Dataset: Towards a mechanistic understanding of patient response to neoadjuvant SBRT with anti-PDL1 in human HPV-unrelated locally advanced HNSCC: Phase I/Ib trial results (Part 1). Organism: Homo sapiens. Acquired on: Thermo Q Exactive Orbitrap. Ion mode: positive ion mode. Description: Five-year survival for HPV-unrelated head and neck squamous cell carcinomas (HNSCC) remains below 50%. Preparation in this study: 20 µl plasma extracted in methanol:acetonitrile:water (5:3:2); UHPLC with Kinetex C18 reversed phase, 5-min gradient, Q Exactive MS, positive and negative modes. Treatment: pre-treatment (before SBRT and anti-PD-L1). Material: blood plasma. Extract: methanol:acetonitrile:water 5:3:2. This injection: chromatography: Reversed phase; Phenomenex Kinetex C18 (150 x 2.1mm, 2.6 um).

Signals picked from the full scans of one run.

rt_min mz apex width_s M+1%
1.83 104.107 5.1e5 2 -
1.83 211.144 3.1e5 3 -
1.84 84.081 1.7e6 17 7
1.84 122.547 7.5e5 6 -
1.84 139.018 5.2e5 4 -
1.84 94.046 7.9e5 6 -
1.84 554.175 3.4e5 8 -
1.85 310.201 1.5e6 2 23
1.85 332.243 6.7e5 2 19
1.86 288.217 1.3e6 3 18
1.87 137.132 5.0e5 3 11
1.87 118.087 1.6e6 7 -
1.88 522.355 1.7e6 7 29
1.88 520.339 1.4e6 9 -
1.89 213.196 8.6e5 4 12
1.89 246.243 4.8e5 2 15
1.90 314.232 1.5e6 3 19
1.90 494.324 4.1e5 8 -
1.91 114.074 9.3e5 8 6
1.92 119.082 4.9e5 4 -
1.92 102.128 4.1e5 11 -
1.93 316.248 2.3e6 2 16
1.93 183.078 6.6e5 2 7
1.93 521.343 4.2e5 9 -
1.93 363.216 3.6e5 3 26
1.93 328.248 3.1e5 2 21
1.93 496.339 1.2e7 7 26
1.93 703.574 3.8e6 8 42
1.93 74.097 3.5e6 11 5
1.93 524.371 2.9e6 9 29
1.93 544.339 2.4e6 7 33
1.93 756.552 3.6e5 11 -
1.93 735.572 3.3e5 11 -
1.94 97.077 1.2e6 11 7
1.94 184.073 1.1e6 8 6
1.94 84.058 8.2e5 12 5
1.94 343.285 4.9e5 7 -
1.94 518.321 3.4e5 6 24
1.95 171.149 3.3e5 3 -
1.96 701.558 5.9e5 9 40
1.96 226.180 4.4e5 3 17
1.96 244.190 3.1e5 3 -
1.96 186.131 6.0e5 7 10
1.97 83.061 9.9e7 12 5
1.97 758.568 7.5e6 10 47
1.97 760.583 5.1e6 10 45
1.97 782.568 3.0e6 10 49
1.97 786.599 2.6e6 11 49
1.97 784.583 2.0e6 10 48
1.97 274.274 1.3e6 2 17
1.97 241.227 1.3e6 3 17
1.97 342.263 7.6e5 3 23
1.97 808.583 7.4e5 11 50
1.97 774.599 7.4e5 10 51
1.97 734.568 7.3e5 11 -
1.97 118.086 5.6e5 3 -
1.97 748.584 5.4e5 10 45
1.97 239.118 4.2e5 3 15
1.97 810.598 3.6e5 11 50
1.97 732.553 3.5e5 6 53
1.97 806.568 7.8e5 12 55
1.97 101.071 4.8e5 16 -
2.01 104.107 8.7e5 4 -
2.01 344.279 4.2e5 2 23
2.01 546.354 3.1e5 7 29
2.04 144.982 4.6e5 1 -
2.04 223.063 1.2e6 2 4
2.04 228.196 7.3e5 2 14
2.04 370.295 5.1e5 2 23
2.08 104.107 7.6e5 3 6
2.09 158.154 5.0e5 2 9
2.14 415.211 6.0e5 5 25
2.34 426.357 3.4e5 3 26
2.40 100.040 1.3e6 70 5
2.56 104.107 6.7e5 2 6
2.60 338.341 2.8e6 4 24
2.65 104.107 4.7e5 3 -
2.71 758.568 7.9e5 5 44
2.71 782.568 4.5e5 4 -
2.73 104.107 3.9e5 2 -
2.82 104.107 7.6e5 2 6
2.85 104.107 4.0e5 2 -
2.96 104.107 3.5e5 2 7
3.04 104.107 4.5e5 4 -
3.24 104.107 4.2e5 1 -
3.29 104.107 3.5e5 2 -
3.35 104.107 4.1e5 3 -
3.37 83.061 3.4e7 42 5
3.37 140.082 1.3e7 52 7
3.37 117.066 7.9e5 56 -
3.37 84.045 4.5e5 24 -
3.37 130.050 3.2e5 28 7
3.37 166.097 5.5e5 38 11
3.37 123.055 4.0e5 38 -
3.37 218.103 3.1e5 36 -
3.38 75.056 8.1e5 50 3
3.38 120.056 6.3e5 9 -
3.38 223.063 3.3e5 39 -
3.40 104.107 3.6e5 1 -
3.48 104.107 3.3e5 4 -
3.50 76.040 2.7e6 13 -
3.50 90.056 3.5e5 12 -
3.51 72.069 2.1e6 31 4
3.53 104.107 6.4e5 2 -
3.53 758.569 4.1e5 5 50
3.54 336.326 5.2e5 3 23
3.62 134.071 3.5e5 31 10
3.65 85.077 2.4e6 26 -
3.65 111.092 6.1e5 26 -
3.65 87.092 5.3e5 8 -
3.65 112.087 5.1e5 27 7
3.65 126.103 4.9e5 26 8
3.67 97.077 1.2e6 32 7
3.67 107.061 3.7e5 30 -
3.68 81.045 7.5e6 26 5
3.68 113.071 5.2e6 39 5
3.68 99.056 4.6e6 22 5
3.68 124.087 4.6e6 30 6
3.68 85.040 4.3e6 30 4
3.68 122.071 2.9e6 36 7
3.68 163.098 2.8e6 30 9
3.68 101.071 2.5e6 41 -
3.68 71.061 1.9e6 44 -
3.68 98.072 1.9e6 38 4
3.68 124.051 1.6e6 36 6
3.68 84.081 1.5e6 38 7
3.68 95.061 1.5e6 30 5
3.68 138.066 1.4e6 37 -
3.68 74.061 1.3e6 33 -
3.68 110.072 1.1e6 32 7
3.68 136.087 1.0e6 30 7
3.68 161.082 8.8e5 31 9
3.68 72.045 8.1e5 39 5
3.68 152.082 7.2e5 36 -
3.68 68.050 7.1e5 38 -
3.68 108.056 6.9e5 29 -
3.68 120.056 6.7e5 22 8
3.68 96.056 6.6e5 22 -
3.68 69.046 5.2e5 26 -
3.68 115.050 4.8e5 27 -
3.68 371.101 4.6e5 39 33
3.68 148.087 4.5e5 22 8
3.68 154.097 4.5e5 38 8
3.68 149.082 4.3e5 31 -
3.68 125.071 4.3e5 38 -
3.68 84.045 4.2e5 19 -
3.68 109.076 3.9e5 31 -
3.68 87.056 3.8e5 34 -
3.68 101.035 3.8e5 25 -
3.68 84.056 3.8e5 31 -
3.68 175.098 3.4e5 30 -
3.68 126.066 3.3e5 30 -
3.68 80.050 3.2e5 31 -
3.68 111.056 3.2e5 25 -
3.68 165.077 3.1e5 31 -
3.68 100.064 4.2e6 35 -
3.68 179.093 3.9e6 37 9
3.68 137.082 8.4e5 31 7
3.68 121.064 6.1e5 31 -
3.68 135.079 4.9e5 37 -
3.68 160.074 4.2e5 37 8
3.68 197.103 3.5e5 38 -
3.68 135.066 3.1e5 31 -
3.71 96.069 3.2e5 28 -
3.72 104.107 5.5e5 1 -
3.76 104.107 3.5e5 2 -
3.78 90.977 4.6e5 2 -
3.78 780.551 3.1e5 3 51
3.79 144.982 3.8e6 1 4
3.79 74.097 1.6e6 2 4
3.79 114.559 9.8e5 2 -
3.79 104.107 8.3e5 2 -
3.79 151.035 6.9e5 2 -
3.79 105.043 6.1e5 2 -
3.80 122.547 1.1e7 2 -
3.80 167.013 2.8e6 2 5
3.80 102.536 1.5e6 2 -
3.80 123.049 1.2e6 2 -
3.80 94.546 7.4e5 2 -
3.80 102.034 1.6e7 2 0
3.80 94.046 6.2e6 2 -
3.80 758.568 5.0e6 5 47
3.80 223.988 3.5e6 2 -
3.80 760.583 3.2e6 5 45
3.80 111.039 2.7e6 16 -
3.80 81.521 2.0e6 2 -
3.80 782.568 1.8e6 5 49
3.80 786.599 1.6e6 5 47
3.80 784.583 1.3e6 5 48
3.80 123.041 9.8e5 3 5
3.80 95.044 8.8e5 2 -
3.80 164.067 7.2e5 3 6
3.80 398.761 6.6e5 2 43
3.80 73.533 6.0e5 2 -
3.80 208.039 5.8e5 2 -
3.80 806.568 5.7e5 5 50
3.80 178.991 5.6e5 15 -
3.80 808.583 5.4e5 5 56
3.80 118.050 5.3e5 2 -
3.80 279.647 5.2e5 2 34
3.80 774.600 5.2e5 5 44
3.80 147.076 5.2e5 1 -
3.80 734.568 5.2e5 5 43
3.80 94.547 4.3e5 2 -
3.80 478.292 3.6e5 2 19
3.80 748.584 3.3e5 6 -
3.81 139.018 1.9e6 12 5
3.81 108.023 1.1e6 7 -
3.81 140.951 5.0e5 7 -
3.82 138.055 3.6e5 2 -
3.82 84.058 5.0e5 3 -
3.83 130.522 1.2e6 9 -
3.83 131.534 6.8e5 7 -
3.83 110.522 3.3e5 2 -
3.83 520.339 4.8e6 4 31
3.83 110.020 3.9e6 6 -
3.83 703.574 2.6e6 5 42
3.83 522.355 2.4e6 6 25
3.83 496.339 9.5e5 7 28
3.83 184.073 9.2e5 4 -
3.83 343.285 9.1e5 5 53
3.83 149.988 7.8e5 7 -
3.83 174.012 6.6e5 8 11
3.83 194.525 5.6e5 5 -
3.83 525.374 4.2e5 6 21
3.83 89.507 4.1e5 6 -
3.83 544.339 3.2e5 5 30
3.83 132.531 3.1e5 6 -
3.85 111.021 1.4e6 9 -
3.85 112.018 5.8e5 7 -
3.86 83.061 8.1e7 18 -
3.86 167.998 2.0e6 15 -
3.86 524.371 1.4e6 6 -
3.86 154.990 1.4e6 6 4
3.86 195.993 1.4e6 15 -
3.86 97.077 8.3e5 15 -
3.86 378.041 7.5e5 7 19
3.86 84.058 6.5e5 14 -
3.86 182.985 3.7e5 5 -
3.86 116.524 3.3e5 7 -
3.87 369.351 4.7e5 7 31
3.87 84.064 3.9e6 19 2
3.87 84.081 2.6e6 13 6
3.87 74.097 2.3e6 7 -
3.87 119.082 1.5e6 11 5
3.87 102.055 1.4e6 14 -
3.88 97.992 5.2e5 17 -
3.90 371.020 9.5e5 8 15
3.90 337.014 5.3e5 11 -
3.90 512.334 3.3e5 3 21
3.90 181.528 3.2e5 5 -
3.92 84.045 5.4e5 9 -
3.96 177.087 2.2e7 15 7
3.96 187.071 4.8e6 12 7
3.96 317.056 1.9e6 12 -
3.96 342.014 1.9e6 13 16
3.96 159.076 1.4e6 13 8
3.96 205.082 1.4e6 17 -
3.96 129.066 5.6e5 14 -
3.96 131.082 4.5e5 27 -
3.97 134.045 5.0e5 6 -
3.98 84.045 5.6e5 2 -
3.99 109.522 2.1e6 10 -
3.99 130.050 1.2e6 32 -
3.99 153.993 7.4e5 10 -
3.99 136.062 7.2e5 12 -
3.99 134.045 6.0e5 13 -
3.99 74.061 6.0e5 12 -
3.99 126.972 4.0e5 18 -
3.99 194.027 3.4e5 5 -
3.99 288.004 3.2e5 9 -
4.02 329.030 5.5e5 9 -
4.02 84.045 4.0e5 2 -
4.03 104.107 8.3e5 4 -
4.03 88.040 3.6e5 14 -
4.03 74.061 7.2e5 1 -
4.03 166.026 4.0e5 22 -
4.05 132.066 2.0e6 17 6
4.05 522.088 4.3e5 12 -
4.06 293.097 2.2e8 19 11
4.06 235.092 1.9e7 21 9
4.06 160.060 5.6e6 17 7
4.06 186.539 1.7e6 20 13
4.06 175.012 1.3e6 11 -
4.06 74.061 6.4e5 1 -
4.06 351.012 6.2e5 13 -
4.06 195.526 5.2e5 8 -
4.06 176.010 4.6e5 11 16
4.06 580.094 3.9e5 11 23
4.06 217.082 3.5e5 22 -
4.06 114.055 3.3e5 26 -
4.06 158.037 3.2e5 20 -
4.09 74.061 4.9e5 2 -
4.09 346.009 2.3e7 12 12
4.09 638.099 4.2e6 11 26
4.09 344.014 1.6e6 12 10
4.09 349.017 1.6e6 13 -
4.09 302.019 1.4e6 12 -
4.09 74.097 7.6e5 3 -
4.09 691.010 6.8e5 6 35
4.09 930.189 6.6e5 11 -
4.09 636.104 3.5e5 4 18
4.09 708.037 3.4e5 7 22
4.12 381.985 7.1e5 10 -
4.12 145.049 5.1e5 19 -
4.12 74.061 4.6e5 2 -
4.14 367.991 6.4e5 13 -
4.14 290.309 3.4e5 2 -
4.14 295.926 3.4e5 2 -
4.17 315.079 8.9e6 48 11
4.17 189.087 2.5e6 25 7
4.17 110.020 1.2e6 16 -
4.17 247.092 8.5e5 19 -
4.17 74.061 5.5e5 3 -
4.17 331.044 4.8e5 23 -
4.17 143.081 3.8e5 22 -
4.17 104.107 1.3e6 2 -
4.17 176.055 3.8e5 23 -
4.27 102.055 5.3e5 2 -
4.28 175.031 3.6e5 43 -
4.29 102.055 5.0e5 2 -
4.34 102.055 4.8e5 5 -
4.34 331.053 4.1e5 15 -
4.75 127.039 1.7e6 3 7
4.75 84.045 9.1e5 2 5
4.75 110.060 4.6e5 2 9
4.75 154.086 3.1e5 2 -
4.76 143.034 4.7e5 2 8
